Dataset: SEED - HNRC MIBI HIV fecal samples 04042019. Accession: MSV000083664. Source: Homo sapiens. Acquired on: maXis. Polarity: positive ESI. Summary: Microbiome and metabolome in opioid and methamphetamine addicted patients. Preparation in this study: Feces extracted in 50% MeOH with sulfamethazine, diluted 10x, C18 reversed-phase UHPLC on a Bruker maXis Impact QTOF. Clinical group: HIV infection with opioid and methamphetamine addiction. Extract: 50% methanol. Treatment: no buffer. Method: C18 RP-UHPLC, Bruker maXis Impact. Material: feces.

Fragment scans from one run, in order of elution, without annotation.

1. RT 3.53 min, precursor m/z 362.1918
Peak m/z	RelativeIntensity
86.0955	15.7
166.0881	16.4
180.0982	38.3
204.0320	13.3
206.1164	90.4
217.1335	25.1
218.1183	16.6
235.1447	23.2
362.1899	100.0

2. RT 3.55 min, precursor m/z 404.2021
Peak m/z	RelativeIntensity
87.0457	2.0
120.0809	3.1
124.0775	2.4
128.1059	1.8
146.0986	2.1
161.0623	1.8
166.0882	2.2
189.0445	2.5
201.1244	1.9
206.1206	3.3
226.0868	2.0
251.0805	1.8
305.1631	2.1
325.1425	1.7
349.1877	3.5
379.6768	2.7
393.2105	4.5
401.1914	2.9
401.6952	2.8
404.2020	100.0

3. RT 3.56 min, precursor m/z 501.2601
Peak m/z	RelativeIntensity
87.0454	1.5
89.0593	1.6
95.0488	1.7
124.0751	2.2
125.0820	1.1
131.0746	1.1
133.0886	4.4
135.0983	1.1
137.0595	1.3
155.0694	1.2
157.0887	1.5
173.0757	1.2
180.0995	2.3
207.0594	1.2
215.1335	1.3
261.1341	1.2
301.1203	1.3
393.2125	1.2
432.7155	1.3
454.2284	1.6
476.2408	1.6
476.7410	2.3
477.2340	1.4
498.2494	22.5
498.7527	13.5
499.2584	4.3
499.7570	2.2
501.2583	100.0

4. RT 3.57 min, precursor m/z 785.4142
Peak m/z	RelativeIntensity
785.2377	1.1
785.4131	100.0

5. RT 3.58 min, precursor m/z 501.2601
Peak m/z	RelativeIntensity
87.0450	2.1
89.0594	3.7
111.0438	1.7
115.0595	1.4
130.1069	1.6
133.0843	2.9
166.0874	1.4
170.0618	1.4
173.0809	1.4
177.1108	3.6
180.1015	6.4
187.0335	1.4
199.1006	1.5
202.0874	3.1
208.0936	1.4
212.1019	1.5
215.1352	1.4
217.1077	3.2
233.0688	2.5
259.0304	1.4
277.0942	2.9
305.1491	2.2
321.1265	1.8
325.1541	2.4
349.1811	2.3
393.2152	2.0
410.2017	1.4
446.1690	1.4
465.2503	1.5
476.2395	4.7
498.2495	21.3
498.7518	14.6
499.2510	8.2
501.2589	100.0

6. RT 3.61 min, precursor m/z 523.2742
Peak m/z	RelativeIntensity
89.0598	2.0
111.0462	1.6
119.0020	0.6
120.0820	0.7
133.0851	3.6
155.0694	1.4
156.0111	1.0
166.0822	1.0
177.1133	0.7
180.1029	3.9
199.1805	1.1
200.1425	0.7
218.0614	0.8
222.0758	0.7
224.0926	1.1
233.0723	1.1
239.1532	0.9
251.0802	0.8
259.1207	0.8
287.1468	0.7
288.0564	1.5
302.1596	0.6
303.1657	0.9
305.1644	0.8
349.1877	1.5
393.2137	1.0
476.7518	0.6
498.2494	2.3
498.7536	0.8
520.2655	12.9
520.7668	8.7
521.2635	2.8
521.7575	1.0
523.2728	100.0

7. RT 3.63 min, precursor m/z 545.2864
Peak m/z	RelativeIntensity
110.0689	1.3
133.0873	2.8
159.0902	1.3
166.0867	1.5
173.0876	1.3
177.1096	1.5
180.1019	3.2
246.1097	1.8
261.1309	1.4
305.1566	3.1
386.1985	1.3
393.2099	2.7
403.2037	1.8
418.1998	1.5
437.2351	1.3
521.2698	2.0
542.2787	14.1
542.7805	8.9
543.2810	4.7
545.2861	100.0

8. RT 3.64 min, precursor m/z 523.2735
Peak m/z	RelativeIntensity
84.0819	0.7
87.0445	1.0
89.0582	1.5
111.0424	0.8
120.0798	1.3
124.0774	1.0
129.0689	0.7
133.0870	3.0
166.0854	0.7
177.1123	0.9
180.1035	2.5
196.0877	0.9
217.1066	1.1
233.0707	1.6
239.1475	0.8
251.0808	1.1
261.1339	1.3
262.1281	0.8
277.0989	1.6
301.1545	0.7
303.1690	0.7
305.1588	1.8
331.1731	1.0
349.1855	1.0
393.2130	1.9
431.1984	0.7
437.2333	1.4
476.2344	1.0
481.2615	0.7
498.2496	1.3
505.2700	1.0
520.2628	16.1
520.7665	10.1
521.2666	5.7
521.7641	1.4
523.2723	100.0

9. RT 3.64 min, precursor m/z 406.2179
Peak m/z	RelativeIntensity
89.0585	3.6
110.0724	3.6
124.0398	5.8
133.0889	6.6
172.0060	9.8
174.0744	3.7
180.1026	5.7
206.1161	3.6
255.0820	4.6
301.1541	3.7
329.1578	5.2
404.2018	4.1
406.2178	100.0

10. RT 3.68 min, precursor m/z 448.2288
Peak m/z	RelativeIntensity
86.0957	4.6
89.0598	3.1
120.0821	3.4
126.1277	2.3
146.0971	2.4
149.0760	3.3
164.1079	3.1
165.0649	4.8
180.1035	6.1
213.0301	2.6
371.1637	2.6
391.2125	2.5
445.2227	6.8
445.7184	3.8
448.2279	100.0

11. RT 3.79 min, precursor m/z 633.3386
Peak m/z	RelativeIntensity
89.0607	1.2
133.0875	1.0
180.1043	0.9
287.1468	0.5
305.1589	0.8
349.1866	1.0
393.2123	0.7
481.2645	1.1
589.3146	0.5
608.3215	0.7
630.3315	11.4
630.8332	5.4
631.3300	3.0
631.8333	1.0
633.3376	100.0

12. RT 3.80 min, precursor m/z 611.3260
Peak m/z	RelativeIntensity
89.0607	2.1
133.0860	3.0
155.0695	0.6
177.1121	0.8
180.1000	0.5
261.1288	0.6
305.1590	0.6
349.1820	0.6
393.2082	0.8
437.2336	0.8
481.2663	1.0
586.3023	0.6
586.8055	0.5
608.3164	11.9
608.8188	7.5
609.3164	3.3
609.8188	1.1
611.3251	100.0

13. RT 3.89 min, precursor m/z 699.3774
Peak m/z	RelativeIntensity
89.0604	1.3
133.0856	1.5
261.1294	0.5
305.1570	1.3
349.1827	1.0
393.2081	1.0
437.2311	0.7
481.2727	0.8
525.2889	0.8
655.3491	0.9
655.8494	0.9
696.3683	10.3
696.8701	6.3
697.3667	4.5
697.8663	1.2
699.3771	100.0

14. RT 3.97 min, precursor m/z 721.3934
Peak m/z	RelativeIntensity
87.0447	0.8
89.0600	2.8
131.0697	0.8
133.0850	4.1
177.1114	2.7
180.1012	0.7
243.1278	0.6
305.1559	0.6
331.1820	0.5
349.1875	0.8
393.2109	0.8
437.2360	0.7
463.2598	0.6
472.2091	17.8
473.2131	5.0
474.2148	1.7
481.2641	0.8
525.2997	0.6
595.2747	1.4
596.2820	1.1
597.2831	1.0
718.3832	10.7
718.8824	7.5
719.3848	3.1
719.8893	1.4
721.3889	100.0

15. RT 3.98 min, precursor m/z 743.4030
Peak m/z	RelativeIntensity
89.0609	2.5
133.0851	5.2
134.0867	0.6
175.0943	0.9
177.1102	1.4
178.1178	0.8
180.1024	1.3
199.0987	0.7
218.1165	0.6
283.1723	0.7
301.1584	0.7
305.1485	0.6
375.1976	0.7
393.2103	1.0
410.1678	0.7
437.2340	0.8
481.2585	1.9
525.2895	1.6
569.3155	0.8
570.3159	0.8
622.0307	0.6
699.3768	1.2
699.8764	0.8
700.3832	0.7
722.3816	1.4
740.3958	8.8
740.8944	8.6
741.3951	5.9
741.8927	3.2
743.4030	100.0

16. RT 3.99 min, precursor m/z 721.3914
Peak m/z	RelativeIntensity
89.0604	2.3
133.0855	2.3
175.0969	0.7
177.1136	0.5
261.1333	0.8
305.1578	0.9
393.2054	1.2
437.2350	0.8
472.2112	2.5
473.2136	2.0
481.2600	1.6
525.2877	0.9
597.2900	0.7
598.2994	0.5
718.3835	7.9
718.8829	5.8
719.3801	3.1
719.8864	1.1
721.3906	100.0

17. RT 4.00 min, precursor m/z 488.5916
Peak m/z	RelativeIntensity
89.0597	27.0
124.0742	22.1
145.0229	13.4
148.0746	14.8
180.1020	67.5
191.0722	15.6
196.1122	16.4
251.0804	14.6
305.1586	17.4
343.1640	17.9
345.1438	16.4
349.1818	17.6
350.1811	12.6
393.2098	14.6
437.2316	37.5
474.3546	32.3
481.2610	25.2
486.5822	55.6
486.9135	22.2
488.5873	100.0

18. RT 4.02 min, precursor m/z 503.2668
Peak m/z	RelativeIntensity
89.0605	6.7
124.0768	6.7
133.0872	6.9
180.1025	23.8
181.1041	8.4
189.0411	5.0
202.0626	11.3
233.0671	5.1
277.0992	6.2
293.1175	5.2
303.1707	8.1
361.1370	8.8
365.1409	5.1
379.1228	4.6
382.1747	8.0
393.2095	6.2
400.3448	4.9
437.2372	10.5
438.2386	5.1
481.2600	7.9
482.2624	4.6
501.2545	23.5
501.5883	15.8
503.2649	100.0

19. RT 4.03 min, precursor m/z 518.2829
Peak m/z	RelativeIntensity
89.0592	2.1
133.0849	2.3
180.1017	4.6
271.1427	12.5
272.1486	3.7
393.2146	2.7
398.3425	100.0
399.3465	29.0
400.3495	6.4
437.2309	2.2
515.9348	6.1
516.2679	5.9
518.2886	49.5

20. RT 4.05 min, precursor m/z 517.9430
Peak m/z	RelativeIntensity
89.0577	4.3
123.0442	4.9
124.0741	5.6
177.1129	3.8
180.0999	18.4
181.1018	6.1
202.0857	3.8
217.1040	5.6
233.0689	5.7
271.1442	10.3
272.1490	6.7
285.1245	3.7
303.1676	6.1
305.1544	6.5
349.1781	4.9
393.2083	6.4
398.3416	81.9
399.3424	14.7
400.3478	4.7
425.0546	3.7
437.2387	5.4
481.2611	7.9
515.9367	35.4
516.2703	12.5
517.9415	100.0

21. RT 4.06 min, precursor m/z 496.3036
Peak m/z	RelativeIntensity
89.0600	14.4
125.0015	7.0
133.0852	18.4
166.0854	7.2
180.1007	24.6
184.0751	13.4
202.0836	5.5
343.1701	6.6
398.3430	71.3
399.3463	15.0
416.3524	100.0
417.3611	16.0

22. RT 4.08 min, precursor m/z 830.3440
Peak m/z	RelativeIntensity
124.0739	3.3
180.1020	100.0
181.1054	10.0
303.1704	87.0
304.1734	17.2
391.0941	3.3
403.0958	15.8
404.1018	2.9
528.1771	14.6
529.1846	4.0
530.1918	4.4

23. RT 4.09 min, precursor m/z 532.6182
Peak m/z	RelativeIntensity
89.0573	9.5
177.1098	9.6
180.0997	37.5
181.1055	10.7
251.0833	10.9
305.1537	11.6
343.1672	10.7
345.1418	8.8
387.1025	11.0
393.2097	15.1
398.1163	10.0
407.0925	14.3
429.2325	9.4
437.2399	14.3
438.2400	10.0
447.2455	10.9
465.2583	11.4
481.2625	30.5
525.2848	14.7
530.6103	30.5
530.9451	18.1
532.6147	100.0

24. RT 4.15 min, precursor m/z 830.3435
Peak m/z	RelativeIntensity
124.0759	5.4
180.1024	100.0
181.1056	10.6
303.1710	80.7
304.1740	16.3
391.0981	3.5
403.0967	15.1
404.1015	2.3
528.1794	15.2
529.1806	6.5
530.1896	2.0

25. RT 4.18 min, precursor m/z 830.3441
Peak m/z	RelativeIntensity
124.0742	2.9
129.1037	2.4
133.0866	2.7
138.0917	3.9
166.0850	2.3
180.1025	100.0
181.1043	10.6
301.1564	4.0
303.1710	76.6
304.1741	16.7
391.0965	2.9
403.0969	9.0
404.1017	3.8
528.1785	15.5
529.1877	5.0
530.1918	3.7
828.3362	3.2

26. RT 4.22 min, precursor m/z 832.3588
Peak m/z	RelativeIntensity
124.0755	2.3
180.1022	100.0
181.1047	10.5
303.1711	51.4
304.1731	11.0
305.1832	6.4
403.0970	5.2
405.1117	2.1
528.1765	4.1
530.1945	17.5
531.1964	5.5
532.1918	2.2

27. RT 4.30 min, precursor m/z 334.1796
Peak m/z	RelativeIntensity
180.1046	4.1
200.1080	13.0
212.1112	5.0
244.1122	17.2
245.1154	5.3
246.1276	17.5
247.0694	5.1
247.1327	5.3
251.1322	3.8
288.1385	87.1
289.1422	27.9
290.1542	46.1
291.1553	6.5
334.1805	100.0

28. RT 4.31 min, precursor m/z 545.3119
Peak m/z	RelativeIntensity
124.0759	3.9
166.0843	3.3
180.1009	4.4
203.1518	2.1
271.1434	21.8
272.1519	2.0
297.1598	40.3
298.1671	29.1
299.1757	2.7
303.1678	3.6
358.1329	2.1
404.1971	2.7
406.2159	11.8
407.2153	6.4
418.2103	4.5
419.2193	21.8
420.2272	23.6
421.2356	100.0
422.2417	32.8
423.2431	7.1
543.2993	7.5
545.3098	20.3

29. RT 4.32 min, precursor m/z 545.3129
Peak m/z	RelativeIntensity
166.0877	3.0
180.1043	15.6
255.1427	3.0
271.1447	25.3
272.1523	14.5
295.1478	3.5
297.1599	32.6
298.1672	25.0
299.1762	4.4
301.1619	4.3
303.1752	5.7
404.2017	4.9
405.2104	7.4
406.2108	20.4
407.2146	6.9
418.2166	4.7
419.2186	24.1
420.2283	34.4
421.2356	100.0
422.2398	26.5
423.2407	4.0
543.2973	6.3
545.3122	21.5

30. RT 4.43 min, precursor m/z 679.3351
Peak m/z	RelativeIntensity
124.0745	4.9
166.0869	19.2
180.1023	6.1
192.1018	100.0
193.1076	10.9
204.1027	26.3
205.1049	9.2
220.0968	8.5
248.0941	9.0
264.0854	28.8
265.0862	7.9
266.1010	9.2
291.1701	14.1
301.1549	67.5
302.1609	9.6
317.1892	22.7
327.1712	12.7
343.1643	28.9
344.1651	11.6
357.1767	7.4
358.1892	6.2
367.1654	11.2
389.1729	22.9
390.1747	5.1
411.1568	14.5
429.1698	21.3
430.1759	6.0
467.2317	5.6
492.2495	44.7
493.2567	10.8
518.2308	7.3
536.2352	9.7
554.2424	14.0
555.2636	5.0
558.2554	7.0
591.3057	6.1

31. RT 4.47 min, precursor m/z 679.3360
Peak m/z	RelativeIntensity
166.0869	18.7
180.1021	6.8
192.1023	100.0
193.1034	4.8
204.0991	13.8
208.0959	10.7
220.0971	11.5
248.0900	6.7
264.0875	22.9
266.1026	34.5
289.1549	5.2
291.1714	5.7
301.1562	47.3
302.1604	5.0
303.1712	8.1
317.1849	22.6
318.1879	6.7
319.1974	6.5
327.1676	7.7
331.1626	7.3
343.1667	33.2
344.1680	8.5
389.1676	31.2
392.1947	4.8
412.1447	4.8
429.1596	6.5
492.2502	7.3
494.2686	6.7
538.2480	8.9
556.2662	14.8
558.2579	7.5

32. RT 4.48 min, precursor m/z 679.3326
Peak m/z	RelativeIntensity
124.0770	8.4
166.0886	19.8
192.1021	100.0
193.1053	20.9
194.1141	4.6
204.1024	9.2
218.0817	7.4
220.0949	14.3
248.0957	6.8
264.0873	23.0
265.0931	4.6
266.1031	18.8
267.1101	5.9
291.1746	5.9
301.1552	65.8
302.1594	9.5
303.1688	13.0
317.1858	29.2
318.1892	6.3
327.1713	8.3
343.1634	28.2
344.1647	11.5
357.1848	6.1
367.1691	4.9
385.1754	5.1
389.1725	36.8
390.1751	8.1
391.1910	6.3
429.1655	12.5
430.1753	10.2
482.2641	4.3
492.2515	7.8
520.2408	5.4
554.2490	14.8
556.2696	9.2
591.3231	12.6

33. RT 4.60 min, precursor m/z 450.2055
Peak m/z	RelativeIntensity
120.0821	18.5
124.0407	11.7
129.0719	11.2
146.0959	18.4
147.0795	5.3
166.0878	6.6
172.0068	25.5
180.1012	7.5
202.1593	100.0
203.1628	22.6
206.1180	60.2
207.1180	4.8
261.1961	11.2
279.2073	25.3
280.2138	4.5
289.1535	5.1
373.1597	6.9

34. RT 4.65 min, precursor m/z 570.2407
Peak m/z	RelativeIntensity
98.0070	7.4
107.0851	6.3
142.9389	9.4
144.0751	6.4
164.9219	9.3
180.1058	7.0
250.1631	16.5
268.1712	4.7
301.1581	4.7
347.1618	8.7
393.2126	26.8
394.2149	5.4
395.2292	14.3
396.2375	8.5
411.2193	20.6
412.2235	8.4
413.2410	18.5
426.1885	7.8
427.1805	6.4
429.2300	18.1
431.2540	10.9
447.2380	13.6
449.2515	5.0
491.1794	8.6
492.1862	6.5
493.1882	11.4
495.1976	6.0
509.1881	17.5
511.2022	12.9
515.1727	5.3
527.1976	100.0
528.2032	22.4
529.2183	6.5
545.2067	28.4
546.2043	16.0

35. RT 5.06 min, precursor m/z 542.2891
Peak m/z	RelativeIntensity
162.1123	100.0
163.1175	14.1
339.1701	4.3
381.1842	4.1
382.1849	3.8
461.3244	6.8
483.2156	10.6
539.3027	3.6

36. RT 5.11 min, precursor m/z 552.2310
Peak m/z	RelativeIntensity
69.0349	5.4
107.0837	3.1
113.0601	6.6
135.1185	4.8
156.0124	16.3
157.0143	5.1
158.0094	5.2
161.1314	5.8
163.1484	4.1
201.1663	4.4
236.9735	2.9
242.1047	7.3
251.0939	2.8
313.1479	3.6
349.0592	4.9
392.1978	5.5
393.2023	11.9
394.2036	5.3
395.2254	71.0
396.2292	25.7
397.2417	3.0
413.2374	76.0
414.2398	23.2
415.2434	5.3
431.2499	33.4
432.2503	7.9
449.2588	3.8
475.1816	2.8
493.1931	100.0
494.1960	29.2
495.1954	9.0
511.2045	93.6
512.2057	27.6
513.2049	7.3
529.2144	34.3
530.2203	10.6

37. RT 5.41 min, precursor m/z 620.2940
Peak m/z	RelativeIntensity
167.1180	21.5
168.1222	3.4
195.1142	11.8
196.1169	2.6
248.9819	3.3
264.1175	5.4
267.9409	2.6
269.9373	5.9
274.9302	3.9
287.9441	3.2
289.9454	8.1
290.9261	6.0
291.9359	3.1
311.9533	2.6
329.9513	3.9
331.9531	9.2
333.9516	4.9
351.9620	6.9
352.9514	2.9
353.9604	5.3
354.9391	2.8
373.9646	4.1
393.9716	19.8
395.9697	3.5
413.9761	11.9
415.9701	11.1
439.3529	2.5
455.9860	16.0
457.9822	6.8
475.9945	23.8
477.9903	37.3
478.9675	2.5
540.0070	100.0
541.0079	12.5
558.0152	33.6
559.0219	8.2

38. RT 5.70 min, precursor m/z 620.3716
Peak m/z	RelativeIntensity
125.9910	2.7
162.1129	7.1
245.9373	4.5
247.9302	2.3
269.9362	3.8
274.9332	4.3
287.9465	4.0
289.9428	5.3
291.9378	3.7
292.9230	2.7
309.9517	3.3
311.9496	3.4
331.9526	11.3
333.9553	2.6
349.9656	3.0
351.9619	7.2
352.9669	2.6
353.9547	6.4
373.9646	4.7
393.9709	20.8
395.9640	3.6
413.9756	14.4
414.9619	2.4
415.9709	15.1
416.9563	2.8
455.9890	15.4
457.9833	6.9
475.9940	21.0
476.9952	3.0
477.9912	39.2
478.9917	4.3
496.0004	2.4
540.0060	100.0
541.0092	9.6
558.0167	30.6
559.0189	5.4

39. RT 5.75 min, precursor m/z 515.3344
Peak m/z	RelativeIntensity
255.1039	5.1
322.1292	7.9
336.1438	11.9
354.1512	43.2
355.1596	8.2
396.1448	5.1
396.1974	100.0
397.1997	34.3
398.2050	5.0
422.1786	38.7
423.1793	12.9
515.3365	12.8

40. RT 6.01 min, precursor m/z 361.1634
Peak m/z	RelativeIntensity
98.0058	48.8
100.0009	7.3
115.0552	2.5
116.0155	3.4
117.0690	9.6
129.0719	3.7
132.0808	2.5
140.0529	100.0
141.0558	7.3
142.0470	4.6
171.0938	11.6
197.0761	33.0
198.0767	6.2
250.1583	20.6
251.1616	7.0
266.1550	3.1
268.1490	13.4
347.1591	3.7
